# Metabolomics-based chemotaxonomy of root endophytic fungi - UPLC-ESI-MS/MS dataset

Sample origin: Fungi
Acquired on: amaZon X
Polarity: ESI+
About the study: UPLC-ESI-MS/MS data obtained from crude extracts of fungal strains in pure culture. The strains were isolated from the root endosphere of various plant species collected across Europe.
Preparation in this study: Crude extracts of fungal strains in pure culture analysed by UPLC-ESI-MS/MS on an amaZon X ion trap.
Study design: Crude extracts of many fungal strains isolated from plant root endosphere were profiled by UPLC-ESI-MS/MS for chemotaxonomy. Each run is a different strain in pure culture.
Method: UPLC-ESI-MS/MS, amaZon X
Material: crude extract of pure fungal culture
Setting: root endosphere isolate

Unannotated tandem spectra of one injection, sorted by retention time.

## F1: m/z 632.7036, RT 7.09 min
1. 556.162 ... 999
2. 557.165 ... 367
3. 558.144 ... 82
4. 562.112 ... 65
5. 568.193 ... 121
6. 569.154 ... 51
7. 586.229 ... 271
8. 587.214 ... 110
9. 588.227 ... 46
10. 596.186 ... 105
11. 597.188 ... 38
12. 604.255 ... 172
13. 605.192 ... 46
14. 614.212 ... 504
15. 615.182 ... 161
16. 616.226 ... 56

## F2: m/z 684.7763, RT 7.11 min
1. 554.037 ... 34
2. 568.119 ... 60
3. 569.219 ... 40
4. 570.097 ... 81
5. 572.160 ... 40
6. 580.105 ... 45
7. 597.131 ... 53
8. 608.157 ... 999
9. 609.114 ... 359
10. 610.067 ... 296
11. 622.224 ... 38
12. 638.203 ... 378
13. 639.193 ... 221
14. 640.194 ... 280
15. 648.181 ... 54
16. 649.150 ... 33
17. 650.211 ... 39
18. 655.135 ... 43
19. 656.104 ... 54
20. 666.209 ... 943
21. 667.182 ... 295
22. 668.187 ... 213

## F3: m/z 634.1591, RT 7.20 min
1. 556.164 ... 43
2. 558.164 ... 999
3. 559.109 ... 353
4. 598.197 ... 44
5. 614.271 ... 33
6. 615.224 ... 40
7. 616.171 ... 122
8. 617.237 ... 55

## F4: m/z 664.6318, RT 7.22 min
1. 540.130 ... 47
2. 550.068 ... 35
3. 556.149 ... 130
4. 557.119 ... 59
5. 568.161 ... 42
6. 577.141 ... 66
7. 588.163 ... 999
8. 589.161 ... 307
9. 590.146 ... 49
10. 596.120 ... 50
11. 604.275 ... 88
12. 605.209 ... 65
13. 610.238 ... 51
14. 611.250 ... 46
15. 628.255 ... 143
16. 629.248 ... 88
17. 632.181 ... 59
18. 638.204 ... 32
19. 645.191 ... 65
20. 646.241 ... 488
21. 647.235 ... 139
22. 648.177 ... 51

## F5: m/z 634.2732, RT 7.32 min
1. 544.239 ... 36
2. 545.157 ... 36
3. 546.099 ... 73
4. 547.151 ... 57
5. 556.165 ... 340
6. 557.148 ... 177
7. 558.168 ... 999
8. 559.151 ... 331
9. 562.111 ... 38
10. 563.130 ... 34
11. 574.125 ... 53
12. 580.240 ... 35
13. 587.234 ... 49
14. 596.180 ... 87
15. 597.229 ... 68
16. 598.178 ... 44
17. 604.149 ... 51
18. 605.248 ... 51
19. 614.211 ... 595
20. 615.182 ... 358
21. 616.202 ... 385
22. 617.139 ... 95

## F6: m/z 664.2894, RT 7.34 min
1. 330.907 ... 96
2. 393.941 ... 103
3. 451.997 ... 140
4. 469.999 ... 107
5. 529.118 ... 307
6. 556.177 ... 130
7. 574.159 ... 110
8. 576.124 ... 999
9. 577.144 ... 534
10. 578.175 ... 135
11. 579.159 ... 95
12. 588.205 ... 686
13. 589.167 ... 276
14. 599.198 ... 100
15. 607.306 ... 161
16. 628.180 ... 140
17. 632.221 ... 132
18. 644.899 ... 111
19. 645.913 ... 157
20. 646.265 ... 322
21. 647.208 ... 217
22. 650.220 ... 183

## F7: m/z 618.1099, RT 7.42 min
1. 522.127 ... 49
2. 530.138 ... 44
3. 531.138 ... 358
4. 532.143 ... 147
5. 542.184 ... 30
6. 546.147 ... 93
7. 547.194 ... 39
8. 548.146 ... 465
9. 549.155 ... 355
10. 550.170 ... 265
11. 551.110 ... 46
12. 560.150 ... 53
13. 570.258 ... 52
14. 572.270 ... 97
15. 573.219 ... 53
16. 582.190 ... 68
17. 590.252 ... 63
18. 598.232 ... 277
19. 599.247 ... 98
20. 600.237 ... 999
21. 601.214 ... 355

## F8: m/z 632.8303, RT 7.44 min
1. 528.119 ... 79
2. 534.065 ... 129
3. 546.192 ... 136
4. 547.089 ... 123
5. 548.117 ... 128
6. 556.158 ... 180
7. 557.124 ... 63
8. 558.178 ... 286
9. 562.107 ... 101
10. 574.118 ... 82
11. 575.195 ... 62
12. 576.152 ... 101
13. 586.179 ... 52
14. 596.203 ... 77
15. 598.151 ... 57
16. 604.227 ... 999
17. 605.185 ... 320
18. 606.184 ... 100
19. 613.214 ... 195
20. 614.215 ... 404
21. 615.192 ... 213
22. 616.204 ... 620

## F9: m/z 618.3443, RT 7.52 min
1. 522.175 ... 43
2. 530.141 ... 74
3. 531.100 ... 999
4. 532.111 ... 440
5. 533.192 ... 539
6. 534.210 ... 181
7. 540.193 ... 47
8. 541.092 ... 99
9. 542.147 ... 69
10. 546.125 ... 60
11. 548.095 ... 352
12. 549.119 ... 169
13. 550.122 ... 151
14. 560.174 ... 59
15. 571.210 ... 68
16. 572.141 ... 53
17. 582.207 ... 46
18. 598.253 ... 75
19. 599.196 ... 352
20. 600.254 ... 712
21. 601.243 ... 229
22. 602.247 ... 112

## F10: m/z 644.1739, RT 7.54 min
1. 276.033 ... 63
2. 312.073 ... 61
3. 490.073 ... 71
4. 508.110 ... 63
5. 530.122 ... 46
6. 548.164 ... 156
7. 549.230 ... 55
8. 556.162 ... 140
9. 557.130 ... 235
10. 558.148 ... 999
11. 559.172 ... 410
12. 566.237 ... 250
13. 567.190 ... 124
14. 570.185 ... 40
15. 574.191 ... 598
16. 575.163 ... 240
17. 606.210 ... 47
18. 614.223 ... 48
19. 617.122 ... 42
20. 624.160 ... 57
21. 626.294 ... 479
22. 627.243 ... 187

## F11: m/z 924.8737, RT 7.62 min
1. 411.934 ... 529
2. 412.935 ... 164
3. 466.086 ... 134
4. 527.049 ... 416
5. 539.020 ... 176
6. 604.226 ... 146
7. 608.149 ... 132
8. 709.260 ... 326
9. 797.414 ... 251
10. 807.383 ... 210
11. 825.378 ... 484
12. 826.400 ... 142
13. 852.475 ... 363
14. 853.461 ... 142
15. 878.426 ... 215
16. 879.563 ... 139
17. 880.441 ... 259
18. 896.466 ... 458
19. 897.412 ... 177
20. 906.430 ... 999
21. 907.407 ... 408
22. 908.466 ... 137

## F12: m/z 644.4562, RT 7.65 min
1. 275.979 ... 91
2. 509.120 ... 90
3. 548.257 ... 242
4. 549.259 ... 108
5. 557.122 ... 193
6. 558.107 ... 546
7. 559.142 ... 221
8. 566.212 ... 312
9. 567.182 ... 130
10. 572.123 ... 140
11. 573.212 ... 142
12. 574.126 ... 999
13. 575.198 ... 310
14. 576.159 ... 291
15. 577.183 ... 144
16. 585.045 ... 145
17. 608.191 ... 125
18. 617.195 ... 132
19. 625.250 ... 330
20. 626.235 ... 946
21. 627.269 ... 552
22. 628.060 ... 123

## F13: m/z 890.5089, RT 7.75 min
1. 355.034 ... 41
2. 414.979 ... 136
3. 476.109 ... 999
4. 477.094 ... 240

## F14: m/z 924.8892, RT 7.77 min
1. 411.990 ... 399
2. 509.122 ... 223
3. 510.102 ... 187
4. 511.037 ... 223
5. 527.001 ... 616
6. 539.068 ... 205
7. 608.131 ... 199
8. 626.108 ... 181
9. 709.304 ... 242
10. 797.444 ... 238
11. 808.381 ... 386
12. 825.410 ... 559
13. 826.374 ... 221
14. 852.197 ... 225
15. 880.452 ... 416
16. 887.099 ... 206
17. 887.351 ... 205
18. 896.523 ... 400
19. 897.426 ... 240
20. 906.461 ... 999
21. 907.403 ... 613
22. 908.354 ... 187

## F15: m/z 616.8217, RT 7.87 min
1. 531.136 ... 30
2. 540.156 ... 999
3. 541.126 ... 373
4. 542.120 ... 241
5. 580.197 ... 42
6. 581.200 ... 45
7. 598.223 ... 227
8. 599.193 ... 62
9. 600.238 ... 52

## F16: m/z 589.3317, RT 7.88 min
1. 246.922 ... 33
2. 258.923 ... 85
3. 274.901 ... 50
4. 286.911 ... 77
5. 287.933 ... 66
6. 312.843 ... 56
7. 468.848 ... 55
8. 469.834 ... 50
9. 500.876 ... 30
10. 510.871 ... 183
11. 512.004 ... 41
12. 520.177 ... 47
13. 528.886 ... 112
14. 529.915 ... 136
15. 530.893 ... 33
16. 556.889 ... 65
17. 560.906 ... 65
18. 570.965 ... 999
19. 571.991 ... 351

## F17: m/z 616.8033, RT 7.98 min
1. 529.128 ... 73
2. 530.129 ... 79
3. 531.092 ... 64
4. 532.132 ... 49
5. 540.121 ... 999
6. 541.101 ... 321
7. 542.151 ... 214
8. 546.146 ... 59
9. 548.100 ... 35
10. 560.098 ... 98
11. 570.150 ... 69
12. 580.132 ... 96
13. 581.176 ... 33
14. 582.170 ... 35
15. 597.221 ... 60
16. 598.183 ... 393
17. 599.156 ... 119
18. 600.176 ... 192

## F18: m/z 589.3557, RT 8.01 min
1. 258.935 ... 81
2. 286.867 ... 137
3. 287.857 ... 63
4. 499.054 ... 62
5. 501.142 ... 121
6. 503.152 ... 686
7. 504.149 ... 253
8. 510.900 ... 165
9. 512.138 ... 164
10. 513.194 ... 269
11. 514.200 ... 167
12. 520.117 ... 161
13. 528.936 ... 163
14. 529.938 ... 140
15. 531.187 ... 179
16. 532.197 ... 68
17. 556.932 ... 88
18. 561.009 ... 197
19. 561.972 ... 70
20. 570.215 ... 91
21. 570.960 ... 999
22. 571.963 ... 425

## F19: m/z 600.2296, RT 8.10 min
1. 490.071 ... 79
2. 502.155 ... 68
3. 513.075 ... 137
4. 514.161 ... 131
5. 515.095 ... 64
6. 516.092 ... 248
7. 528.149 ... 135
8. 529.090 ... 175
9. 530.080 ... 679
10. 531.123 ... 468
11. 532.085 ... 338
12. 533.111 ... 89
13. 534.223 ... 69
14. 540.163 ... 246
15. 541.124 ... 173
16. 542.022 ... 190
17. 564.260 ... 64
18. 580.181 ... 786
19. 581.158 ... 355
20. 582.185 ... 999
21. 583.178 ... 449
22. 584.190 ... 149

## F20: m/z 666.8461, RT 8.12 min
1. 455.892 ... 43
2. 496.112 ... 98
3. 564.194 ... 104
4. 579.100 ... 70
5. 590.104 ... 999
6. 591.078 ... 303
7. 592.151 ... 340
8. 603.130 ... 47
9. 608.153 ... 45
10. 613.354 ... 62
11. 614.241 ... 48
12. 620.141 ... 319
13. 621.235 ... 131
14. 622.195 ... 272
15. 630.176 ... 190
16. 637.141 ... 60
17. 638.256 ... 84
18. 639.161 ... 45
19. 647.253 ... 126
20. 648.154 ... 590
21. 649.222 ... 230
22. 650.150 ... 236

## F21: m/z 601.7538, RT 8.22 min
1. 198.035 ... 68
2. 422.093 ... 41
3. 480.151 ... 40
4. 498.164 ... 103
5. 508.173 ... 35
6. 513.152 ... 244
7. 514.175 ... 197
8. 515.166 ... 999
9. 516.128 ... 958
10. 517.132 ... 199
11. 524.109 ... 80
12. 528.165 ... 31
13. 530.109 ... 90
14. 531.130 ... 40
15. 532.147 ... 60
16. 534.132 ... 60
17. 566.213 ... 112
18. 581.205 ... 56
19. 582.176 ... 359
20. 583.231 ... 148
21. 584.242 ... 311
22. 585.252 ... 46

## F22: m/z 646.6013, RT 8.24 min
1. 277.935 ... 150
2. 278.928 ... 110
3. 292.018 ... 105
4. 305.935 ... 399
5. 373.979 ... 301
6. 532.117 ... 129
7. 550.270 ... 122
8. 558.130 ... 999
9. 559.115 ... 764
10. 559.258 ... 143
11. 560.156 ... 401
12. 561.073 ... 105
13. 568.177 ... 204
14. 570.137 ... 317
15. 571.248 ... 115
16. 600.154 ... 93
17. 611.328 ... 89
18. 620.281 ... 96
19. 626.902 ... 180
20. 628.238 ... 739
21. 629.306 ... 221
22. 630.157 ... 228

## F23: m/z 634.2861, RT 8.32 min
1. 241.928 ... 88
2. 540.120 ... 132
3. 546.133 ... 307
4. 547.035 ... 83
5. 548.100 ... 85
6. 556.238 ... 80
7. 557.110 ... 458
8. 558.156 ... 208
9. 559.109 ... 87
10. 562.140 ... 88
11. 565.095 ... 248
12. 575.198 ... 85
13. 597.219 ... 84
14. 598.143 ... 97
15. 600.161 ... 84
16. 604.227 ... 90
17. 606.199 ... 99
18. 614.177 ... 116
19. 615.186 ... 522
20. 616.188 ... 999
21. 617.263 ... 197
22. 618.143 ... 106

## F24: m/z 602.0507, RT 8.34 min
1. 498.108 ... 114
2. 512.190 ... 89
3. 513.177 ... 130
4. 514.096 ... 999
5. 515.091 ... 893
6. 516.082 ... 446
7. 517.100 ... 195
8. 524.169 ... 713
9. 525.152 ... 241
10. 526.086 ... 73
11. 530.044 ... 110
12. 531.103 ... 87
13. 532.080 ... 231
14. 533.132 ... 92
15. 542.156 ... 126
16. 564.129 ... 69
17. 566.171 ... 97
18. 582.203 ... 920
19. 583.252 ... 305
20. 584.285 ... 289
21. 585.200 ... 82
22. 588.089 ... 89

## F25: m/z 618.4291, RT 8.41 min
1. 198.007 ... 39
2. 514.118 ... 53
3. 532.143 ... 999
4. 533.118 ... 322
5. 534.092 ... 50
6. 546.175 ... 45
7. 548.102 ... 51
8. 550.108 ... 76
9. 551.156 ... 34
10. 582.186 ... 41
11. 600.201 ... 307
12. 601.200 ... 74
13. 602.166 ... 40

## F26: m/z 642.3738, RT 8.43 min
1. 262.033 ... 292
2. 308.015 ... 282
3. 358.047 ... 193
4. 530.315 ... 196
5. 550.139 ... 253
6. 556.107 ... 293
7. 557.167 ... 999
8. 558.115 ... 360
9. 566.091 ... 346
10. 567.386 ... 186
11. 568.206 ... 842
12. 572.125 ... 196
13. 573.076 ... 177
14. 574.112 ... 479
15. 575.131 ... 206
16. 582.201 ... 446
17. 583.281 ... 467
18. 587.113 ... 312
19. 613.140 ... 213
20. 624.303 ... 262
21. 625.283 ... 263
22. 626.191 ... 539

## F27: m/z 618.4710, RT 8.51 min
1. 197.954 ... 48
2. 284.086 ... 194
3. 285.084 ... 135
4. 286.038 ... 67
5. 395.051 ... 47
6. 514.075 ... 55
7. 531.185 ... 85
8. 532.124 ... 999
9. 533.114 ... 522
10. 540.146 ... 48
11. 541.046 ... 51
12. 542.137 ... 54
13. 548.165 ... 59
14. 550.089 ... 92
15. 551.142 ... 115
16. 581.143 ... 55
17. 582.156 ... 62
18. 598.129 ... 111
19. 598.360 ... 60
20. 599.254 ... 145
21. 600.206 ... 513
22. 601.230 ... 101

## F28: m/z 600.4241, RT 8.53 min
1. 513.165 ... 86
2. 514.134 ... 40
3. 524.144 ... 999
4. 525.106 ... 364
5. 564.201 ... 31
6. 582.195 ... 277
7. 583.169 ... 114

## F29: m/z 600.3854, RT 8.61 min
1. 513.103 ... 999
2. 514.115 ... 416
3. 515.132 ... 71
4. 522.114 ... 33
5. 524.098 ... 904
6. 525.150 ... 354
7. 528.079 ... 31
8. 529.086 ... 50
9. 530.107 ... 52
10. 532.115 ... 42
11. 543.015 ... 32
12. 564.163 ... 55
13. 580.158 ... 110
14. 581.218 ... 161
15. 582.197 ... 358
16. 583.218 ... 114

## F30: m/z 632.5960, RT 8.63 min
1. 358.031 ... 70
2. 529.083 ... 62
3. 538.155 ... 38
4. 550.170 ... 35
5. 556.099 ... 999
6. 557.109 ... 448
7. 558.096 ... 136
8. 562.084 ... 82
9. 564.059 ... 97
10. 565.092 ... 140
11. 568.147 ... 53
12. 574.091 ... 392
13. 575.030 ... 153
14. 576.113 ... 125
15. 580.145 ... 49
16. 586.160 ... 39
17. 596.165 ... 59
18. 597.252 ... 37
19. 598.157 ... 84
20. 614.142 ... 330
21. 615.203 ... 140
22. 616.199 ... 478
